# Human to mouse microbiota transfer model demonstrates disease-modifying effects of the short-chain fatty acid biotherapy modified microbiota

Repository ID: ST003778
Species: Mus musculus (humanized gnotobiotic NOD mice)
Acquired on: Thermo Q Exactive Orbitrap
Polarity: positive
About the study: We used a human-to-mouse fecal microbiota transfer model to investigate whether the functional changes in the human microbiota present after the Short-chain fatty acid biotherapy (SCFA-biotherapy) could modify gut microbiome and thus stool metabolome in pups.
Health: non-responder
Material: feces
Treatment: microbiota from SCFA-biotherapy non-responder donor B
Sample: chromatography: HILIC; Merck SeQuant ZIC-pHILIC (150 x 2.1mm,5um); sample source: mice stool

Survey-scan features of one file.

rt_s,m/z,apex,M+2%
356,255.0871,3.1e6,-
356,284.1126,1.6e6,-
356,100.0821,1.3e6,-
357,253.0712,5.0e6,-
357,272.1127,3.8e6,-
357,186.0767,2.6e6,-
357,397.1135,2.6e6,-
357,225.0764,2.0e6,-
357,252.0871,1.3e6,-
357,189.0697,1.3e6,-
357,227.1030,1.0e6,-
357,201.0765,9.9e5,-
358,200.0924,2.6e6,-
358,251.1031,1.2e6,-
358,214.1188,1.1e6,-
359,473.2140,1.8e6,-
359,168.1136,1.7e6,-
359,174.0766,1.7e6,-
360,382.1493,3.3e6,-
360,151.0968,2.4e6,-
360,172.0973,1.9e6,-
360,235.0607,1.9e6,-
360,354.1545,1.1e6,-
361,100.0784,1.8e6,-
361,202.1080,1.5e6,-
361,116.0709,1.4e6,-
361,284.1258,1.2e6,-
361,276.1083,1.2e6,-
361,217.1188,1.1e6,-
362,158.0816,2.3e6,-
362,230.1028,1.9e6,-
362,226.1189,1.3e6,-
362,262.1075,1.0e6,-
362,165.0550,1.0e6,-
363,294.0970,2.3e6,-
363,199.1084,1.8e6,-
364,564.1411,1.2e6,-
364,273.1453,1.1e6,-
364,288.1429,1.1e6,-
364,171.0657,1.0e6,-
364,309.0377,3.2e6,-
364,408.1659,2.3e6,-
364,281.0923,1.2e6,-
364,213.0988,1.1e6,-
365,312.1078,4.2e6,-
365,188.0923,1.9e6,-
365,269.1618,9.8e5,-
366,310.1473,1.5e6,-
367,100.0648,1.2e6,-
367,100.0831,1.2e6,-
367,315.1558,1.1e6,-
367,271.0333,1.1e6,-
368,156.0659,1.7e6,-
368,224.0922,1.4e6,-
369,248.1142,1.7e6,-
369,248.1497,1.2e6,-
370,100.0690,1.2e6,-
371,100.0688,1.1e6,-
371,271.0510,1.1e6,-
373,162.0765,1.4e6,-
377,322.1445,1.2e6,-
378,286.1411,3.5e6,-
378,260.1610,2.0e6,-
378,271.1123,1.0e6,-
381,439.1846,1.1e6,-
386,100.0646,1.3e6,-
386,285.1571,1.1e6,-
387,334.0903,1.1e6,-
389,271.0618,1.8e6,-
392,192.1389,1.1e6,-
393,231.1708,1.7e6,-
397,454.2942,1.3e6,-
398,218.1029,1.6e6,-
398,195.1233,1.3e6,-
398,271.1297,1.2e6,-
402,563.1380,3.9e6,-
402,100.0689,1.3e6,-
406,199.1448,3.9e6,-
406,294.0671,3.7e6,-
407,134.0815,2.1e6,-
410,295.0807,1.3e6,-
410,212.1040,1.3e6,-
410,124.0589,2.0e6,-
413,100.0842,1.2e6,-
414,274.1011,1.1e6,-
415,128.9538,1.2e6,-
417,100.0800,1.2e6,-
426,124.0396,3.6e6,-
428,130.1594,1.1e6,-
430,276.1962,2.1e6,-
443,103.0868,1.6e6,-
443,119.0818,1.5e6,-
446,325.1554,1.5e6,-
446,146.9807,1.4e6,-
447,144.9826,2.7e6,-
449,431.2778,1.1e6,-
451,405.2178,4.5e6,-
451,407.2400,1.7e6,-
451,623.2826,1.4e6,-
452,424.3070,3.4e6,-
452,452.3226,1.8e6,-
452,291.1963,1.8e6,-
452,834.6101,1.2e6,-
452,327.2174,1.2e6,-
452,338.1735,1.2e6,-
452,249.1270,1.2e6,-
453,630.2985,4.9e6,17
453,309.2065,2.2e6,-
453,393.2249,2.1e6,-
453,524.3720,1.6e6,-
453,325.0924,1.5e6,-
453,355.1867,1.3e6,-
453,696.3972,1.2e6,-
453,229.1442,1.1e6,-
453,423.2746,1.0e6,-
454,245.1865,2.3e6,-
454,425.2395,1.3e6,-
454,279.1361,2.6e6,-
454,522.3560,2.6e6,-
454,568.3416,2.1e6,-
454,439.1844,2.0e6,-
454,281.0922,1.6e6,-
455,701.4948,2.6e6,-
455,520.3402,2.4e6,-
455,426.1979,2.2e6,-
455,453.8462,1.9e6,-
455,123.0450,1.4e6,-
455,238.0717,1.2e6,-
455,389.1713,1.1e6,-
455,480.3467,1.1e6,-
456,313.1193,2.6e6,-
456,482.3618,2.3e6,-
456,358.1982,2.2e6,-
456,316.3218,2.0e6,-
456,369.1671,1.7e6,-
456,362.1244,1.4e6,-
456,320.1624,1.4e6,-
456,250.1920,1.4e6,-
457,235.1083,4.6e6,-
457,397.1137,3.5e6,-
457,243.0871,3.2e6,-
457,352.1392,3.1e6,-
457,380.1345,2.8e6,-
457,340.1391,2.1e6,-
457,370.1499,2.0e6,-
457,431.2183,2.0e6,-
457,323.1239,1.7e6,-
457,254.1507,1.6e6,-
457,261.1453,1.4e6,-
457,438.2989,1.3e6,-
457,415.1873,1.3e6,-
457,219.0869,1.2e6,-
457,364.1393,1.2e6,-
457,248.1033,1.2e6,-
457,396.1295,1.1e6,-
457,324.1934,9.9e5,-
458,253.0713,4.6e6,-
458,426.2634,4.2e6,-
458,266.1252,3.6e6,-
458,142.0868,3.6e6,-
458,441.2239,3.4e6,-
458,236.0926,3.3e6,-
458,308.2591,3.0e6,-
458,326.1588,2.5e6,-
458,310.1291,2.5e6,-
458,300.2902,2.1e6,-
458,316.2852,2.1e6,-
458,332.2194,2.1e6,-
458,300.1439,1.9e6,-
458,363.1559,1.9e6,-
458,325.1765,1.8e6,-
458,206.1185,1.7e6,-
458,354.1542,1.7e6,-
458,350.1240,1.7e6,-
458,348.1449,1.7e6,-
458,452.2796,1.6e6,-
458,372.1659,1.5e6,-
458,262.1078,1.4e6,-
458,400.2701,1.4e6,-
458,503.2258,1.3e6,-
458,350.1741,1.3e6,-
458,322.1286,1.3e6,-
458,283.1289,1.3e6,-
458,480.3096,1.2e6,-
458,368.1136,1.2e6,-
458,212.1284,1.1e6,-
458,320.1136,1.1e6,-
458,342.2643,1.1e6,-
458,386.1235,1.1e6,-
458,556.2985,1.0e6,-
458,300.1578,1.0e6,-
458,411.2951,1.0e6,-
459,359.2306,4.9e6,-
459,127.0505,4.6e6,-
459,284.3318,4.4e6,-
459,334.2381,4.4e6,-
459,217.1553,4.2e6,-
459,302.2090,4.1e6,-
459,248.1147,4.0e6,-
459,456.3319,4.0e6,-
459,321.2176,3.7e6,-
459,338.1374,3.5e6,-
459,239.1396,3.4e6,-
459,298.0976,3.1e6,-
459,263.1396,3.1e6,-
459,184.1087,3.1e6,-
459,287.1399,3.0e6,-
459,405.2184,3.0e6,-
459,304.1881,3.0e6,-
459,336.2541,3.0e6,-
459,329.1141,2.9e6,-
459,228.1236,2.9e6,-
459,318.3009,2.8e6,-
459,430.3166,2.8e6,-
459,210.1133,2.8e6,-
459,452.3134,2.8e6,-
459,288.1925,2.8e6,-
459,300.1930,2.7e6,-
459,287.1972,2.7e6,-
459,335.1833,2.7e6,-
459,469.2102,2.7e6,-
459,268.1178,2.5e6,-
459,274.1765,2.4e6,-
459,402.2858,2.4e6,-
459,254.1388,2.3e6,-
459,318.2040,2.3e6,-
459,277.1185,2.3e6,-
459,468.3363,2.2e6,-
459,395.1816,2.2e6,-
459,330.2645,2.2e6,-
459,234.1526,2.1e6,-
459,350.2087,2.0e6,-
459,366.2021,2.0e6,-
459,282.1821,1.9e6,-
459,428.3014,1.9e6,-
459,466.2916,1.9e6,-
459,301.1192,1.8e6,-
459,360.2750,1.7e6,-
459,296.1497,1.7e6,-
459,316.1390,1.7e6,-
459,326.2087,1.7e6,-
459,513.3008,1.7e6,-
459,450.0832,1.7e6,-
459,541.2671,1.7e6,-
459,330.1170,1.7e6,-
459,367.1507,1.6e6,-
459,286.1284,1.6e6,-
459,280.1182,1.6e6,-
459,412.3055,1.6e6,-
459,166.0868,1.6e6,-
459,346.2143,1.6e6,-
459,260.1284,1.6e6,-
459,330.2036,1.5e6,-
459,243.0982,1.5e6,-
459,619.3349,1.5e6,-
459,400.2476,1.5e6,-
459,296.1347,1.4e6,-
459,312.1931,1.4e6,-
459,308.1130,1.4e6,-
459,450.2953,1.4e6,-
459,264.1234,1.4e6,-
459,345.2140,1.4e6,-
459,266.1389,1.3e6,-
459,293.1498,1.3e6,-
459,353.2452,1.3e6,-
459,278.1025,1.3e6,-
459,275.1611,1.3e6,-
459,250.1444,1.3e6,-
459,307.1666,1.3e6,-
459,307.1289,1.3e6,-
459,511.3288,1.2e6,-
459,332.1993,1.2e6,-
459,261.1241,1.2e6,-
459,358.1495,1.2e6,-
459,198.1133,1.2e6,-
459,242.1397,1.0e6,-
459,276.0880,1.0e6,-
460,324.1437,4.9e6,-
460,172.0973,3.5e6,-
460,443.1620,3.4e6,-
460,224.1288,2.8e6,-
460,153.0663,2.7e6,-
460,468.3068,2.5e6,-
460,341.1704,2.5e6,-
460,317.1137,2.4e6,-
460,442.3172,2.1e6,-
460,457.2194,2.0e6,-
460,444.2138,2.0e6,-
460,268.1300,1.9e6,-
460,337.1398,1.8e6,-
460,208.0977,1.7e6,-
460,454.3189,1.7e6,-
460,174.1131,1.6e6,-
460,361.1401,1.6e6,-
460,336.2296,1.6e6,-
460,437.2504,1.5e6,-
460,353.1715,1.5e6,-
460,284.1491,1.4e6,-
460,253.1554,1.4e6,-
460,326.1742,1.4e6,-
460,365.1713,1.4e6,-
460,382.1982,1.3e6,-
460,270.1463,1.3e6,-
460,237.1353,1.2e6,-
460,343.1294,1.2e6,-
460,281.1161,1.2e6,-
460,276.1813,1.1e6,-
460,479.2124,1.1e6,-
460,338.2091,1.0e6,-
460,214.1188,1.0e6,-
461,258.1349,3.6e6,-
461,409.1652,2.7e6,-
461,323.1608,2.2e6,-
461,292.1182,1.9e6,-
461,337.1763,1.9e6,-
461,269.1750,1.8e6,-
461,232.1549,1.8e6,-
461,366.1776,1.8e6,-
461,475.2293,1.8e6,-
461,218.1393,1.7e6,-
461,448.2310,1.7e6,-
461,549.2937,1.4e6,-
461,132.1024,1.3e6,-
461,247.1084,1.3e6,-
461,464.2037,1.2e6,-
461,379.2077,1.2e6,-
461,387.2250,1.1e6,-
461,435.2246,9.9e5,-
462,225.1239,5.0e6,-
462,290.1247,4.8e6,-
462,248.0927,4.1e6,-
462,223.1699,3.7e6,-
462,271.1908,3.2e6,-
462,252.1236,3.2e6,-
462,284.1263,2.9e6,-
462,327.1547,2.9e6,-
462,296.1127,2.8e6,-
462,364.2240,2.3e6,-
462,258.1233,2.3e6,-
462,190.0505,2.1e6,-
462,282.1335,2.0e6,-
462,504.2644,2.0e6,-
462,321.1449,1.8e6,-
462,352.1878,1.8e6,-
462,404.1933,1.7e6,-
462,332.2801,1.5e6,-
462,452.2420,1.4e6,-
462,133.1015,1.3e6,-
462,368.1337,1.3e6,-
462,258.1459,1.3e6,-
462,379.1505,1.3e6,-
462,297.1582,1.3e6,-
462,355.2033,1.3e6,-
462,423.1786,1.2e6,-
463,365.1925,3.8e6,-
463,263.1037,3.5e6,-
463,269.0665,2.7e6,-
463,260.2590,2.2e6,-
463,319.2022,2.2e6,-
463,156.0661,1.9e6,-
463,228.1601,1.4e6,-
464,283.1085,3.9e6,-
464,308.1728,2.9e6,-
464,295.0798,2.2e6,-
464,264.1094,2.0e6,-
464,345.1108,1.6e6,-
464,338.1232,1.3e6,-
464,391.2850,9.9e5,-
464,162.0766,3.5e6,-
464,255.1342,2.8e6,-
464,118.0865,1.6e6,-
464,355.1503,1.0e6,-
464,371.1927,1.0e6,-
464,224.1134,9.8e5,-
465,373.2739,4.2e6,-
465,285.1442,4.0e6,-
465,230.1394,2.9e6,-
465,355.2632,2.2e6,-
465,174.1495,2.1e6,-
465,415.1291,2.0e6,-
466,248.1498,4.1e6,-
466,152.0710,2.1e6,-
466,339.1071,1.9e6,-
466,369.1778,1.9e6,-
466,99.0443,1.3e6,-
466,314.1594,1.2e6,-
466,282.1457,1.2e6,-
466,98.0603,1.1e6,-
466,304.3005,9.9e5,-
467,226.1192,2.3e6,-
467,290.1032,2.2e6,-
467,399.1768,2.0e6,-
467,467.2880,1.3e6,-
467,179.0710,1.2e6,-
467,207.0659,1.2e6,-
467,346.1497,1.1e6,-
467,873.5220,1.1e6,-
467,162.0554,1.1e6,-
468,311.1611,3.6e6,-
468,239.1030,2.1e6,-
